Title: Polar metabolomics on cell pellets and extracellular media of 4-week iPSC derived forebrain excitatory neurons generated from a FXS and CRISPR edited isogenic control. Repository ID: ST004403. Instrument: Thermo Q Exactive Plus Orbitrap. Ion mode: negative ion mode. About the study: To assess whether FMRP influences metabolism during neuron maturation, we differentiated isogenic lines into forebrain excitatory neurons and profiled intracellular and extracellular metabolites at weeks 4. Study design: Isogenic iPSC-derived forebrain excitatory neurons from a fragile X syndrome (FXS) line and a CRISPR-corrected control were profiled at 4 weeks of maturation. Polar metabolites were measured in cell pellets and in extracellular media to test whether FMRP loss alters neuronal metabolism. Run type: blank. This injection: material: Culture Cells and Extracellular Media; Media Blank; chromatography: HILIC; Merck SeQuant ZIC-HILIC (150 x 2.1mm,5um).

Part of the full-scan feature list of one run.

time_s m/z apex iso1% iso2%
317 219.077 2.6e5 - -
317 208.062 2.0e5 - -
317 223.083 1.4e5 - -
318 499.168 1.6e5 - -
319 411.057 6.0e5 18 -
320 95.979 3.0e5 - -
320 171.030 1.9e5 - -
320 419.043 1.3e5 - -
321 121.028 5.6e5 - -
321 197.046 1.4e5 - -
323 76.003 1.2e6 - -
323 122.975 1.1e6 - -
323 205.159 2.5e5 - -
323 102.055 1.4e5 - -
326 237.064 3.3e5 - -
327 237.058 3.6e5 - -
327 221.068 2.7e5 - -
327 279.100 2.4e5 - -
327 157.086 1.8e5 - -
327 299.126 1.4e5 - -
327 228.100 1.3e5 - -
328 132.019 1.2e6 - -
328 165.077 1.2e6 - -
328 158.035 1.2e6 - -
328 200.057 1.2e6 - -
328 185.046 1.1e6 - -
328 80.964 8.4e5 - -
328 79.953 5.2e5 - -
328 227.068 5.0e5 - -
328 181.051 4.1e5 - -
328 257.079 3.9e5 - -
328 134.054 3.8e5 - -
328 220.084 3.7e5 - -
328 130.079 3.3e5 - -
328 237.134 2.9e5 - -
328 171.138 2.4e5 - -
328 306.111 1.9e5 - -
328 226.093 1.5e5 - -
328 242.080 1.4e5 - -
328 413.161 1.4e5 - -
329 440.172 1.3e5 - -
330 251.071 1.2e6 - -
330 140.046 1.2e6 - -
330 253.086 1.1e6 - -
330 230.104 1.1e6 - -
330 255.100 1.1e6 - -
330 226.073 9.6e5 - -
330 229.084 9.1e5 - -
330 232.084 8.7e5 - -
330 269.082 8.7e5 - -
330 241.084 8.1e5 - -
330 134.046 7.8e5 - -
330 223.073 7.8e5 - -
330 230.068 7.6e5 - -
330 224.094 7.4e5 - -
330 227.104 7.3e5 - -
330 251.105 7.2e5 - -
330 242.105 7.2e5 - -
330 267.100 7.2e5 - -
330 252.100 7.2e5 - -
330 193.065 6.8e5 - -
330 257.115 6.3e5 - -
330 266.116 5.9e5 - -
330 222.078 5.8e5 - -
330 244.083 5.3e5 - -
330 135.038 4.9e5 - -
330 282.111 4.9e5 - -
330 249.089 4.9e5 - -
330 264.100 4.6e5 - -
330 258.100 4.5e5 - -
330 294.111 4.5e5 - -
330 296.127 4.4e5 - -
330 234.100 4.2e5 - -
330 124.059 4.2e5 - -
330 149.071 4.1e5 - -
330 253.121 4.1e5 - -
330 270.112 4.0e5 - -
330 278.116 4.0e5 - -
330 256.095 3.8e5 - -
330 238.074 3.7e5 - -
330 285.111 3.7e5 - -
330 224.057 3.6e5 - -
330 290.116 3.6e5 - -
330 241.121 3.5e5 - -
330 242.068 3.4e5 - -
330 280.096 3.4e5 - -
330 245.079 3.1e5 - -
330 263.105 3.1e5 - -
330 283.095 3.1e5 - -
330 265.121 3.0e5 - -
330 221.060 2.8e5 - -
330 256.120 2.7e5 - -
330 254.116 2.6e5 - -
330 273.111 2.6e5 - -
330 248.079 2.6e5 - -
330 267.065 2.5e5 - -
330 250.085 2.5e5 - -
330 236.094 2.4e5 - -
330 260.116 2.3e5 - -
330 415.177 2.3e5 - -
330 260.078 2.3e5 - -
330 266.080 2.2e5 - -
330 293.116 2.2e5 - -
330 374.150 2.1e5 - -
330 262.085 2.0e5 - -
330 375.145 2.0e5 - -
330 248.115 2.0e5 - -
330 473.175 5.5e5 - -
330 276.101 3.3e5 - -
330 271.095 3.2e5 - -
330 292.095 1.5e5 - -
331 237.115 1.2e6 - -
331 237.111 8.1e5 - -
331 130.075 6.6e5 - -
331 475.163 6.5e5 - -
331 475.156 4.9e5 - -
333 158.081 7.9e5 - -
333 713.291 5.0e5 - -
333 240.084 2.2e5 - -
333 401.161 1.9e5 - -
333 491.186 1.8e5 - -
334 299.092 5.8e5 - -
334 454.188 1.7e5 - -
334 474.178 1.6e5 - -
335 259.074 1.1e6 - -
335 137.103 3.7e5 - -
335 97.045 2.6e5 - -
335 241.092 2.5e5 - -
335 87.089 1.7e5 - -
337 237.072 1.0e6 - -
337 237.122 3.9e5 - -
337 121.028 3.9e5 - -
337 81.951 1.7e5 - -
337 240.099 5.1e5 - -
338 214.073 1.1e6 - -
338 190.073 1.0e6 - -
338 89.013 7.8e5 - -
338 166.061 7.5e5 - -
338 174.078 7.0e5 - -
338 158.071 6.9e5 - -
338 143.035 6.5e5 - -
338 169.051 6.5e5 - -
338 199.062 6.3e5 - -
338 158.035 6.2e5 - -
338 142.040 6.2e5 - -
338 239.105 4.7e5 - -
338 226.073 4.4e5 - -
338 201.089 3.9e5 - -
338 237.129 3.6e5 - -
338 147.055 3.5e5 - -
338 119.043 2.9e5 - -
338 119.048 2.4e5 - -
338 226.110 2.4e5 - -
338 231.100 2.0e5 - -
338 227.094 2.0e5 - -
338 250.085 1.7e5 - -
338 221.060 1.6e5 - -
338 362.150 1.3e5 - -
338 237.057 3.4e5 - -
340 111.019 1.2e6 - -
340 200.094 1.0e6 - -
340 76.003 9.8e5 - -
340 115.014 9.5e5 - -
340 123.019 8.7e5 - -
340 138.030 8.6e5 - -
340 128.071 8.3e5 - -
340 73.016 8.0e5 - -
340 113.034 7.8e5 - -
340 120.019 7.8e5 - -
340 76.987 7.7e5 - -
340 160.062 6.7e5 - -
340 98.035 6.4e5 - -
340 104.024 5.9e5 - -
340 151.061 5.2e5 - -
340 203.057 4.9e5 - -
340 109.003 4.4e5 - -
340 97.003 4.3e5 - -
340 172.070 3.5e5 - -
340 108.032 3.3e5 - -
340 72.008 3.0e5 - -
340 92.013 2.7e5 - -
340 99.055 2.3e5 - -
340 144.044 2.2e5 - -
340 221.104 2.1e5 - -
340 124.059 2.1e5 - -
340 241.121 1.8e5 - -
340 226.084 1.6e5 - -
340 284.126 1.4e5 - -
341 130.135 3.8e5 - -
341 205.159 2.5e5 - -
342 117.020 1.2e6 - -
342 201.078 1.1e6 - -
342 164.046 1.0e6 - -
342 196.062 9.5e5 - -
342 174.066 9.5e5 - -
342 156.056 9.4e5 - -
342 228.089 8.2e5 - -
342 132.019 7.9e5 - -
342 243.100 7.6e5 - -
342 162.078 7.6e5 - -
